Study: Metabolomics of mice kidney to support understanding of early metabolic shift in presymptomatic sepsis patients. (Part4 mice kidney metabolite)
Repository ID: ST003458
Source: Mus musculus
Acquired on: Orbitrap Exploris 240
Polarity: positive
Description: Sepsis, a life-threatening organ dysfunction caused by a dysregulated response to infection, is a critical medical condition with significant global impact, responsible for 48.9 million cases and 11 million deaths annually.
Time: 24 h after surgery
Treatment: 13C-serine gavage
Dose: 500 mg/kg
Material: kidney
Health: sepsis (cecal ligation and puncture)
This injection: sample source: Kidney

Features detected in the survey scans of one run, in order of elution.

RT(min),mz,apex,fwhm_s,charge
6.52,808.421,7.9e5,3,1
6.52,790.405,6.2e5,3,-
6.52,800.114,6.0e5,3,-
6.52,632.930,5.9e5,3,-
6.52,747.049,4.9e5,3,3
6.52,727.096,4.7e5,5,-
6.52,489.311,4.5e5,4,-
6.53,243.170,3.5e6,3,-
6.53,787.955,2.7e6,3,2
6.53,287.137,2.7e6,3,-
6.53,533.349,2.7e6,3,2
6.53,401.287,1.8e6,3,-
6.53,347.707,1.6e6,3,-
6.53,309.145,1.6e6,3,-
6.53,790.661,1.5e6,4,2
6.53,446.260,1.4e6,5,-
6.53,72.081,1.1e6,3,-
6.53,422.224,9.6e5,3,-
6.53,582.305,8.4e5,3,-
6.53,576.307,7.8e5,3,-
6.53,185.128,6.9e5,5,-
6.53,546.277,6.6e5,3,-
6.53,477.768,6.4e5,5,-
6.53,808.670,6.4e5,3,-
6.53,310.174,5.5e5,3,-
6.53,425.221,5.1e5,3,-
6.54,386.719,3.4e6,3,2
6.54,586.300,2.4e6,3,2
6.54,636.357,2.1e6,3,3
6.54,660.602,2.0e6,3,2
6.54,587.683,1.9e6,3,-
6.54,660.352,1.7e6,3,2
6.54,745.926,1.7e6,3,2
6.54,670.425,1.6e6,3,-
6.54,578.953,1.6e6,3,3
6.54,571.962,1.6e6,3,3
6.54,288.192,1.5e6,5,-
6.54,603.001,1.5e6,3,3
6.54,484.276,1.4e6,3,3
6.54,423.224,1.3e6,3,-
6.54,335.716,1.3e6,3,-
6.54,497.620,1.2e6,3,3
6.54,725.909,1.2e6,3,2
6.54,526.961,1.1e6,3,3
6.54,671.382,1.1e6,3,-
6.54,880.132,1.1e6,3,3
6.54,673.358,1.0e6,3,-
6.54,166.086,9.6e5,3,-
6.54,612.340,9.5e5,2,-
6.54,382.245,8.0e5,3,-
6.54,588.017,7.7e5,3,-
6.54,328.708,7.1e5,3,-
6.54,643.859,6.7e5,3,-
6.54,478.018,6.0e5,5,-
6.54,477.518,5.9e5,3,-
6.54,867.925,5.7e5,3,2
6.54,837.427,5.3e5,5,-
6.54,666.392,4.4e5,3,-
6.55,657.431,3.4e6,3,1
6.55,601.288,1.9e6,3,2
6.55,491.250,1.9e6,3,-
6.55,485.251,1.8e6,3,1
6.55,257.150,1.6e6,2,-
6.55,665.017,1.6e6,3,3
6.55,256.166,1.5e6,3,-
6.55,366.202,1.3e6,3,-
6.55,647.352,1.3e6,3,1
6.55,682.379,1.1e6,3,-
6.55,689.359,1.0e6,3,-
6.55,656.409,1.0e6,3,-
6.55,682.631,9.2e5,3,-
6.55,679.412,8.8e5,3,-
6.55,702.375,8.4e5,3,-
6.55,343.136,8.2e5,3,-
6.55,580.822,8.2e5,3,-
6.55,625.342,8.0e5,3,-
6.55,360.213,7.8e5,3,-
6.55,296.158,7.7e5,5,-
6.55,682.130,6.2e5,3,-
6.55,909.505,5.5e5,3,3
6.55,501.246,4.7e5,3,-
6.56,554.288,3.4e6,3,2
6.56,782.931,3.3e6,3,2
6.56,613.310,2.2e6,3,-
6.56,345.213,2.0e6,3,-
6.56,869.935,1.7e6,3,2
6.56,700.902,1.7e6,3,2
6.56,690.383,1.6e6,3,-
6.56,307.158,1.5e6,3,-
6.56,488.308,1.3e6,3,-
6.56,555.041,1.2e6,3,-
6.56,809.954,1.0e6,3,2
6.56,417.169,9.7e5,4,-
6.56,503.325,9.3e5,3,-
6.56,409.242,9.2e5,5,-
6.56,919.507,7.8e5,3,3
6.56,388.183,5.5e5,3,-
6.56,746.714,4.5e5,5,-
6.57,364.227,2.8e6,3,2
6.57,478.272,2.3e6,3,2
6.57,690.132,1.9e6,3,-
6.57,347.172,1.8e6,3,-
6.57,727.448,1.2e6,3,-
6.57,764.459,8.3e5,3,3
6.57,563.833,8.1e5,3,2
6.57,690.633,7.7e5,3,-
6.57,575.323,6.1e5,4,-
6.58,487.219,3.4e6,3,-
6.58,509.201,2.7e6,2,-
6.58,260.161,2.1e6,3,-
6.58,354.200,2.1e6,3,-
6.58,132.102,1.6e6,3,-
6.58,620.339,1.3e6,3,-
6.58,540.261,1.2e6,3,-
6.58,667.341,1.2e6,4,2
6.58,775.407,1.1e6,3,3
6.58,201.123,1.1e6,3,-
6.58,954.852,1.0e6,3,3
6.59,694.720,2.9e6,3,3
6.59,243.170,2.5e6,3,-
6.59,738.149,2.4e6,3,2
6.59,697.705,1.9e6,3,3
6.59,743.388,1.9e6,3,3
6.59,553.838,1.5e6,3,-
6.59,542.799,1.5e6,3,-
6.59,806.947,1.4e6,3,2
6.59,874.833,1.2e6,3,-
6.59,558.043,1.0e6,3,-
6.59,175.079,9.4e5,3,-
6.59,514.372,6.9e5,3,-
6.59,557.793,6.7e5,3,-
6.60,267.168,3.6e6,3,-
6.60,86.096,3.6e6,3,-
6.60,368.216,2.9e6,3,-
6.60,489.275,2.8e6,3,2
6.60,302.208,2.5e6,3,-
6.60,500.764,2.5e6,3,2
6.60,658.816,2.4e6,3,2
6.60,703.900,2.2e6,3,2
6.60,359.229,1.6e6,3,-
6.60,617.966,1.4e6,3,3
6.60,558.832,1.3e6,3,-
6.60,469.602,1.3e6,3,-
6.60,768.430,1.2e6,3,2
6.60,453.229,1.2e6,3,-
6.60,636.367,1.2e6,3,3
6.60,644.909,1.0e6,3,2
6.60,846.468,1.0e6,3,2
6.60,324.190,9.4e5,3,-
6.60,699.417,8.6e5,3,-
6.60,490.287,8.5e5,3,-
6.60,776.443,8.3e5,3,-
6.60,516.041,8.2e5,3,-
6.60,512.622,8.2e5,3,-
6.60,171.113,7.6e5,4,-
6.60,522.339,7.4e5,3,-
6.60,516.292,5.9e5,3,-
6.60,708.379,4.8e5,5,-
6.60,381.211,4.4e5,5,-
6.61,336.192,3.0e6,3,-
6.61,511.793,2.7e6,3,2
6.61,637.078,2.5e6,3,-
6.61,549.783,2.2e6,3,2
6.61,680.412,1.9e6,3,-
6.61,446.240,1.5e6,3,-
6.61,670.414,1.4e6,3,1
6.61,453.943,1.4e6,3,-
6.61,771.433,1.3e6,3,-
6.61,368.161,1.1e6,2,-
6.61,276.134,9.9e5,2,-
6.61,574.318,9.8e5,3,-
6.61,637.579,8.9e5,3,-
6.61,331.989,8.1e5,3,3
6.61,478.302,7.6e5,3,-
6.61,447.244,7.4e5,5,-
6.61,358.174,6.3e5,3,-
6.61,607.347,4.9e5,3,-
6.61,760.411,4.5e5,5,-
6.63,405.217,1.9e6,3,-
6.63,806.895,1.9e6,3,2
6.63,773.091,1.5e6,3,-
6.63,629.646,1.4e6,3,-
6.63,521.748,1.3e6,3,2
6.63,727.330,1.3e6,3,2
6.63,495.767,9.8e5,3,-
6.63,753.397,9.2e5,3,-
6.63,580.320,7.5e5,3,-
6.63,511.284,6.5e5,3,-
6.63,427.199,6.4e5,3,-
6.63,389.240,6.4e5,3,-
6.63,753.648,5.3e5,3,-
6.63,352.187,5.0e5,3,-
6.64,853.437,3.2e6,3,3
6.64,640.832,2.6e6,2,-
6.64,640.581,2.5e6,2,-
6.64,693.428,2.1e6,3,-
6.64,623.842,2.0e6,4,2
6.64,640.330,2.0e6,3,-
6.64,503.298,1.9e6,3,1
6.64,845.438,1.3e6,3,-
